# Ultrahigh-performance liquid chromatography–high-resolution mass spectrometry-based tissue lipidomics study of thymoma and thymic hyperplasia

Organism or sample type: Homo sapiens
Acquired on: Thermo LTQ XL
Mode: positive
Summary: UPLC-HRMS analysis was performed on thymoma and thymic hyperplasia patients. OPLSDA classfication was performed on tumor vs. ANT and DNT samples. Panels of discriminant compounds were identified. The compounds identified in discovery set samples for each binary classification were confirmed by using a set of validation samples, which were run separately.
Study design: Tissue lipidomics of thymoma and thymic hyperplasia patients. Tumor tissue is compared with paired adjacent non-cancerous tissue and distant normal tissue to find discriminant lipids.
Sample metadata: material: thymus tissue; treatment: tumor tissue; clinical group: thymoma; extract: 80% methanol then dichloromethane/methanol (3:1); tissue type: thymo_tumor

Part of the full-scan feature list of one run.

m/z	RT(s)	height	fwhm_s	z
102.127	3	5.1e5	3	-
102.127	6	5.6e5	8	-
167.013	7	1.4e5	13	-
102.127	11	6.0e5	9	-
102.127	17	6.1e5	11	-
384.348	26	3.1e6	9	1
338.342	26	1.9e5	9	1
121.122	26	1.7e5	8	-
406.330	27	1.1e6	4	1
118.086	27	7.2e5	3	-
116.070	27	5.9e5	3	-
132.102	27	3.6e5	3	-
422.303	27	2.5e5	4	1
104.107	28	3.3e7	3	1
248.150	28	6.1e5	4	1
232.155	28	4.3e5	5	-
114.066	28	1.8e5	4	-
144.102	28	1.5e5	8	-
162.113	29	1.4e7	5	1
204.124	29	6.2e6	8	1
132.077	29	4.0e6	7	-
105.110	29	2.3e6	4	1
269.089	29	3.0e5	7	-
160.134	29	2.2e5	9	-
146.118	29	1.7e5	9	-
104.107	30	5.1e7	3	1
147.077	30	1.3e6	11	-
148.004	30	8.4e5	5	-
143.049	30	7.9e5	8	-
159.028	30	6.1e5	4	-
154.059	30	5.4e5	5	-
169.986	30	3.7e5	4	-
243.184	30	2.6e5	4	-
409.183	30	2.0e5	6	1
140.068	30	2.0e5	4	-
104.107	31	5.2e7	3	1
137.046	31	1.9e6	5	1
126.022	31	1.8e6	7	-
175.002	31	1.5e6	6	1
163.978	31	7.3e5	8	-
185.960	31	6.3e5	6	-
122.924	31	6.1e5	3	-
184.095	31	5.6e5	4	-
365.157	31	4.3e5	6	1
321.131	31	3.1e5	5	1
221.186	31	2.8e5	4	-
307.044	31	2.6e5	7	1
277.105	31	2.0e5	6	1
162.113	32	1.1e7	3	-
132.102	32	3.3e6	4	1
105.110	32	2.7e6	5	1
118.086	32	1.6e6	5	1
200.069	32	1.5e6	4	1
116.070	32	1.4e6	3	1
156.042	32	1.0e6	5	-
170.033	32	7.3e5	6	-
203.151	32	6.7e5	6	1
150.058	32	2.3e5	9	-
152.022	32	1.5e5	4	-
114.893	32	1.3e5	6	-
166.086	33	7.8e5	10	1
112.895	33	6.3e5	7	-
106.950	33	5.8e5	8	-
123.055	33	4.6e5	9	-
190.912	33	3.2e5	6	-
201.934	33	2.9e5	5	-
150.977	33	1.6e5	6	-
137.071	33	1.4e5	7	-
132.102	34	3.3e6	9	1
116.070	34	1.4e6	4	1
122.924	34	9.5e5	6	-
490.280	34	4.7e5	4	1
120.065	34	2.0e5	11	-
218.212	34	1.5e5	6	-
425.137	35	5.2e6	7	1
132.077	35	2.1e6	3	-
148.061	35	1.9e6	7	-
118.086	35	1.6e6	6	1
518.312	35	4.3e6	7	1
246.243	35	3.3e5	6	1
106.049	35	1.5e5	13	-
453.168	36	1.7e7	9	1
839.343	36	1.7e6	5	1
356.257	36	8.1e5	5	1
296.256	36	1.6e5	6	-
340.282	36	1.3e5	6	1
404.208	37	2.2e6	8	1
437.193	37	3.6e5	5	1
274.281	37	2.9e5	4	-
400.282	37	1.8e5	6	1
387.180	37	1.6e5	7	1
432.239	38	1.0e7	9	1
867.376	38	4.3e6	6	1
274.275	39	4.4e7	8	1
318.301	39	8.0e6	9	1
148.060	39	2.1e6	3	-
415.212	39	2.1e6	9	1
362.327	39	9.9e5	7	1
230.248	40	7.0e5	8	1
688.478	40	3.4e5	6	1
274.268	41	4.1e5	6	1
274.282	41	3.3e5	7	1
148.060	42	2.0e6	4	1
460.269	42	6.4e5	9	1
288.290	42	1.7e5	6	1
301.178	42	3.2e5	5	1
346.332	43	1.3e6	6	1
272.260	43	6.2e5	7	1
280.248	43	4.3e5	6	1
126.102	43	3.8e5	8	1
147.113	43	1.9e5	24	-
203.150	43	1.8e5	11	-
390.357	43	1.3e5	5	1
302.306	44	4.0e6	6	1
162.113	44	3.4e6	9	-
134.045	44	1.9e5	45	-
104.107	45	1.8e6	4	-
317.115	45	2.2e5	4	1
465.261	46	7.8e5	4	1
296.259	46	6.9e5	6	1
126.102	46	4.8e5	4	1
509.287	46	4.4e5	4	1
334.214	46	3.7e5	6	1
279.159	46	3.5e5	7	1
372.311	46	3.1e5	5	1
280.264	46	2.3e5	8	1
532.384	46	2.3e5	5	1
444.333	47	1.2e6	5	1
421.236	47	7.9e5	5	1
488.358	47	6.6e5	5	1
377.209	47	3.0e5	4	1
175.119	47	2.8e5	28	-
400.307	48	1.4e6	5	1
104.107	48	1.1e6	4	-
544.340	48	1.1e6	6	1
356.280	48	8.5e5	6	1
336.230	48	3.4e5	8	1
448.342	48	3.0e5	5	1
398.327	48	2.9e5	6	1
416.337	48	2.5e5	5	1
502.293	49	7.3e5	6	1
424.342	49	5.4e5	6	1
308.280	49	4.3e5	5	1
298.274	49	4.2e5	7	1
102.127	49	3.9e5	9	-
288.199	49	3.3e5	6	1
112.087	49	2.8e5	10	-
442.352	49	2.4e5	5	1
520.340	50	2.6e6	7	1
374.363	50	9.0e5	6	1
422.303	50	5.9e5	12	-
398.233	50	4.9e5	6	1
342.373	50	1.4e5	5	1
284.331	50	1.3e5	5	1
330.337	50	2.5e6	6	1
300.290	50	9.3e5	6	1
156.077	50	1.6e5	28	-
400.378	51	4.8e5	5	1
548.300	51	3.7e5	5	1
546.355	51	2.8e5	5	1
550.446	51	1.8e5	5	1
400.343	52	3.1e6	6	1
356.353	52	1.7e6	5	1
426.358	53	1.7e6	6	1
429.405	53	2.2e5	8	1
496.340	55	1.1e7	6	1
444.368	55	4.8e5	5	1
452.373	55	4.6e5	5	1
121.122	55	2.0e5	52	-
534.295	55	1.7e5	4	1
470.384	55	1.5e5	5	1
278.248	55	1.4e5	5	1
522.355	56	3.1e6	6	1
352.321	56	1.7e5	7	1
102.127	57	3.8e5	11	-
454.293	58	7.7e5	5	1
480.309	58	4.8e5	7	1
534.451	58	2.3e5	5	1
548.370	58	2.0e5	5	1
336.311	58	1.7e5	5	1
312.363	59	2.2e5	6	1
326.378	59	1.8e5	6	1
316.231	59	1.3e5	6	1
480.345	60	5.7e5	7	1
402.394	60	1.6e5	6	1
559.520	61	2.0e6	7	1
358.368	61	1.9e6	6	1
601.335	61	3.7e5	6	1
618.361	61	3.4e5	6	1
583.324	61	2.6e5	6	1
280.264	61	3.2e6	8	1
297.290	61	5.0e5	8	1
526.314	61	3.4e5	6	1
438.298	62	1.6e6	7	1
482.360	62	2.5e5	6	1
428.374	63	2.8e6	8	1
408.294	63	1.2e6	6	1
354.337	63	1.7e5	6	1
508.375	63	1.3e5	7	1
454.389	64	8.2e5	7	1
464.314	64	5.9e5	7	1
102.127	65	3.5e5	6	-
535.519	66	2.4e5	4	-
480.404	67	2.3e5	6	1
511.519	67	1.4e5	4	-
256.264	68	6.4e5	8	1
561.536	68	4.5e5	5	1
537.535	69	7.9e5	6	1
330.246	69	2.6e5	7	1
1047.734	69	1.7e5	5	1
524.371	70	8.1e6	9	1
148.060	71	5.9e5	7	-
563.551	72	1.1e7	10	1
304.261	72	7.4e5	9	1
189.102	72	2.5e5	17	1
105.042	72	1.3e5	9	-
282.280	72	7.6e6	13	1
299.306	72	1.1e6	13	1
1005.686	72	1.6e5	7	1
320.235	72	1.4e5	7	1
482.324	73	6.3e6	11	1
963.641	73	2.5e5	8	1
344.262	74	1.7e6	7	1
585.532	74	2.2e5	8	1
370.278	76	4.4e5	6	1
406.329	78	4.2e5	18	1
558.437	83	1.4e6	8	1
466.330	84	2.3e6	9	1
102.127	84	3.2e5	4	-
482.420	85	1.4e5	9	1
102.127	86	4.2e5	9	-
456.405	86	2.5e5	10	1
102.127	90	4.3e5	16	-
429.405	91	2.0e5	11	1
565.567	96	2.4e5	8	1
284.295	98	9.2e5	8	1
567.583	98	7.3e5	7	1
148.060	98	1.5e5	10	-
593.598	99	1.5e6	7	1
406.329	99	2.9e5	18	1
332.293	99	1.5e5	6	1
310.311	100	1.7e6	15	1
619.614	100	1.6e6	14	1
327.337	100	2.5e5	14	1
189.102	100	1.7e5	21	1
591.583	101	2.8e5	15	1
391.285	103	4.5e5	11	1
456.441	105	1.7e5	8	1
132.102	107	1.5e5	16	-
372.293	109	3.0e5	8	1
102.127	111	3.5e5	5	-
167.013	114	1.3e5	38	-
132.102	123	1.4e5	9	-
431.179	124	3.3e5	7	1
934.641	126	1.4e5	8	1
102.127	128	5.0e5	14	-
167.013	130	1.4e5	11	-
184.073	130	1.4e5	26	-
184.073	136	1.4e5	7	-
102.127	140	5.4e5	4	-
102.127	147	5.5e5	16	-
167.013	150	1.4e5	5	-
184.073	152	1.6e5	30	1
429.405	153	6.6e5	34	1
167.013	154	1.4e5	17	-
406.330	158	3.8e5	11	1
675.678	160	2.7e6	9	1
338.342	160	1.6e6	10	1
649.662	160	4.2e5	8	1
355.369	160	2.0e5	8	1
102.127	162	3.6e5	4	-
484.472	164	1.5e5	18	1
102.127	165	4.7e5	9	-
167.013	170	1.4e5	26	-
642.437	174	2.6e5	9	1
102.127	179	4.8e5	4	-
102.127	181	5.1e5	6	-
102.127	188	5.3e5	4	-
102.127	190	5.5e5	4	-
184.074	190	1.6e5	26	-
102.127	203	5.7e5	4	-
184.074	208	1.6e5	18	-
167.013	208	1.3e5	31	-
102.127	216	5.8e5	18	-
698.501	222	2.7e5	8	1
670.469	223	3.6e5	8	1
102.127	224	5.7e5	12	-
102.127	239	5.5e5	4	-
788.545	245	1.9e5	7	1
102.127	246	6.0e5	6	-
121.122	248	1.4e5	7	-
512.504	252	2.6e6	9	1
102.127	252	5.6e5	4	-
121.122	253	1.3e5	8	-
102.127	255	6.0e5	11	-
538.520	259	2.6e5	9	1
121.122	259	1.5e5	6	-
804.556	263	4.5e5	9	1
121.122	263	1.4e5	8	-
670.469	265	2.6e5	7	1
102.127	266	5.9e5	7	-
698.499	266	1.4e5	8	1
121.122	268	1.5e5	10	-
429.406	271	1.2e6	126	1
102.127	271	5.8e5	6	-
838.562	271	3.2e5	8	1
102.127	273	5.2e5	4	-
781.559	274	2.9e5	8	-
854.573	275	9.8e5	9	1
870.601	275	1.3e5	8	1
102.127	278	5.4e5	8	-
675.545	280	2.1e6	10	1
121.122	283	1.9e5	14	-
805.558	283	1.5e5	14	1
678.507	284	1.8e5	8	1
102.127	286	5.4e5	11	-
701.561	290	1.3e6	11	1
121.122	291	1.8e5	7	-
102.127	292	5.1e5	4	-
754.540	293	8.2e5	10	1
788.546	293	3.8e5	8	1
102.127	294	4.8e5	4	-
830.572	295	4.1e6	23	1
900.563	298	1.1e6	10	1
790.562	302	7.6e5	6	1
698.500	302	3.2e5	6	1
1153.722	302	2.6e5	4	1
102.127	303	5.8e5	3	-
102.127	305	6.6e5	5	-
782.562	305	4.4e5	7	-
704.523	305	4.1e5	24	1
840.589	305	1.7e5	8	1
730.540	306	5.5e6	8	1
384.348	307	2.6e6	141	1
856.587	307	9.3e5	13	1
189.102	308	2.5e5	13	1
338.342	308	3.7e5	12	1
237.092	309	2.7e5	13	-
311.014	309	1.3e5	10	-
406.330	310	9.4e5	11	1
788.525	310	7.9e5	7	1
369.352	310	2.4e5	7	1
121.122	310	2.2e5	14	-
177.034	310	1.8e5	13	-
422.303	313	1.3e5	11	-
806.572	314	2.8e7	11	1
828.550	314	3.6e5	5	1
832.586	317	1.5e6	9	1
780.557	320	6.4e6	11	1
756.556	321	7.6e6	22	1
876.561	321	5.4e5	7	1
689.561	322	3.0e6	8	1
102.127	325	6.6e5	13	-
902.576	326	3.9e5	12	-
804.550	328	1.5e5	8	1
782.572	329	3.0e7	13	1
782.597	333	2.5e5	10	1
834.591	335	2.7e5	11	-
768.556	335	5.7e5	9	1
764.525	336	7.0e5	12	1
852.559	337	2.2e5	12	1
102.127	340	6.6e5	16	1
536.165	340	2.5e5	9	1
540.535	342	6.4e5	11	1
794.569	342	2.3e5	12	1
429.405	343	1.0e6	22	1
822.602	346	8.1e5	8	1
719.570	346	1.3e5	11	1
430.380	346	2.6e5	6	1
445.368	347	6.6e5	7	1
772.529	347	3.6e5	7	1
429.373	347	3.0e5	5	1
790.576	349	6.4e5	7	1
744.556	350	1.8e6	11	1
102.127	351	4.3e5	5	-
808.583	352	1.1e7	13	1
740.524	352	8.8e5	10	1
807.599	354	1.5e5	10	-
806.572	355	3.2e7	12	1
848.615	355	1.6e5	11	1
764.559	355	3.4e5	12	1
1194.819	356	4.7e5	8	1
770.571	359	6.6e5	10	1
876.559	359	2.8e5	19	1
832.587	360	1.0e7	10	1
858.602	360	1.0e6	9	1
902.575	360	4.1e5	15	1
878.576	361	8.6e5	7	1
102.127	361	4.2e5	10	-
792.592	362	6.5e5	8	1
510.488	363	9.5e5	5	1
904.589	364	1.3e5	8	1
703.539	366	2.1e5	12	-
725.555	367	2.0e5	12	1
703.578	369	5.3e7	13	1
706.579	369	3.8e5	13	1
706.539	372	7.9e6	12	1
703.546	372	3.1e5	9	1
704.548	372	1.4e5	12	1
766.574	372	1.4e5	14	-
